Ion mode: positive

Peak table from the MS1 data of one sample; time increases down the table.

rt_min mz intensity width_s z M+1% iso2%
6.43 875.197 2.6e1 2 - - -
6.43 149.022 8.1e0 4 - - -
6.43 381.127 6.1e0 4 - - -
6.44 547.284 2.8e1 4 - - -
6.44 760.214 2.7e1 5 - - -
6.44 822.283 1.0e1 4 - - -
6.44 195.141 7.1e0 3 - - -
6.44 141.961 4.5e1 12 - - -
6.44 177.054 4.3e1 4 - - -
6.44 111.986 2.9e1 10 - - -
6.44 184.985 9.1e0 6 - - -
6.44 575.169 8.3e0 5 - - -
6.45 159.970 1.5e1 4 - - -
6.45 256.168 1.2e1 4 - - -
6.45 176.976 7.1e0 4 - - -
6.46 729.198 1.8e1 4 - - -
6.46 139.984 1.3e1 7 - - -
6.47 102.018 1.6e1 5 - - -
6.49 114.975 1.2e1 6 - - -
6.49 186.959 4.5e1 3 - - -
6.50 730.182 8.1e0 5 - - -
6.50 126.954 7.6e0 4 - - -
6.51 102.012 1.2e1 2 - - -
6.53 115.969 2.1e1 5 - - -
6.55 182.985 1.6e1 4 - - -
6.55 143.041 8.1e0 6 - - -
6.55 111.983 2.9e1 7 - - -
6.57 165.986 6.1e0 6 - - -
6.59 145.929 1.3e1 3 - - -
6.60 159.966 1.5e1 4 - - -
6.60 241.882 1.2e1 2 - - -
6.60 112.518 7.1e0 3 - - -
6.61 141.958 4.2e1 8 - - -
6.61 100.509 2.4e1 5 - - -
6.61 143.961 1.2e1 4 - - -
6.61 111.520 1.1e1 3 - - -
6.62 129.042 5.5e0 2 - - -
6.63 271.214 1.2e1 2 - - -
6.64 549.304 2.2e1 5 - - -
6.64 114.975 1.5e1 11 - - -
6.65 171.991 1.6e1 3 - - -
6.65 115.965 2.5e1 20 - - -
6.65 143.038 9.6e0 5 - - -
6.68 158.002 2.9e1 12 - - -
6.68 124.959 6.9e0 3 - - -
6.68 113.013 6.1e0 4 - - -
6.70 117.951 7.1e0 5 - - -
6.70 131.970 5.1e0 8 - - -
6.71 114.970 1.4e1 4 - - -
6.71 141.962 4.4e1 13 - - -
6.71 145.927 1.4e1 7 - - -
6.72 126.955 7.1e0 6 - - -
6.73 169.976 1.9e1 5 - - -
6.75 111.985 2.8e1 15 - - -
6.76 130.008 1.8e1 9 - - -
6.78 154.983 2.2e1 5 - - -
6.79 557.157 1.2e1 3 - - -
6.79 110.517 8.1e0 4 - - -
6.81 241.890 1.5e1 4 1 20 -
6.82 112.018 3.4e1 4 - - -
6.82 114.973 1.5e1 5 - - -
6.82 117.939 8.1e0 4 - - -
6.82 126.967 6.1e0 3 - - -
6.82 236.933 6.1e0 4 - - -
6.83 113.015 6.1e0 3 - - -
6.84 182.975 2.3e1 13 - - -
6.84 143.041 9.1e0 4 - - -
6.84 100.008 6.2e0 7 - - -
6.84 117.966 6.1e0 3 - - -
6.84 140.995 6.1e0 12 - - -
6.86 100.509 2.1e1 20 - - -
6.86 243.885 7.1e0 4 - - -
6.87 111.519 1.3e1 4 - - -
6.88 126.953 8.1e0 3 - - -
6.89 145.934 1.9e1 8 - - -
6.89 131.968 8.1e0 11 - - -
6.92 112.016 3.7e1 6 - - -
6.92 143.964 1.4e1 9 - - -
6.94 182.980 2.0e1 7 - - -
6.94 113.014 8.1e0 6 - - -
6.95 599.168 2.1e1 8 - - -
6.95 102.017 1.4e1 3 - - -
6.96 111.983 3.5e1 6 - - -
6.97 139.989 1.6e1 5 - - -
6.97 143.039 8.1e0 5 - - -
6.98 117.960 1.1e1 5 - - -
6.99 114.971 1.4e1 4 - - -
6.99 315.228 5.1e0 2 - - -
7.01 176.969 6.1e0 6 - - -
7.02 117.932 1.1e1 4 - - -
7.02 839.248 6.1e0 8 - - -
7.03 557.149 1.5e1 6 - - -
7.04 600.294 1.0e1 3 - - -
7.04 112.017 3.6e1 6 - - -
7.04 599.305 3.3e1 4 - - -
7.05 497.141 2.8e1 6 - - -
7.06 141.959 4.6e1 6 - - -
7.07 142.969 6.1e0 3 - - -
7.08 258.891 1.3e1 3 - - -
7.08 429.992 1.2e1 3 - - -
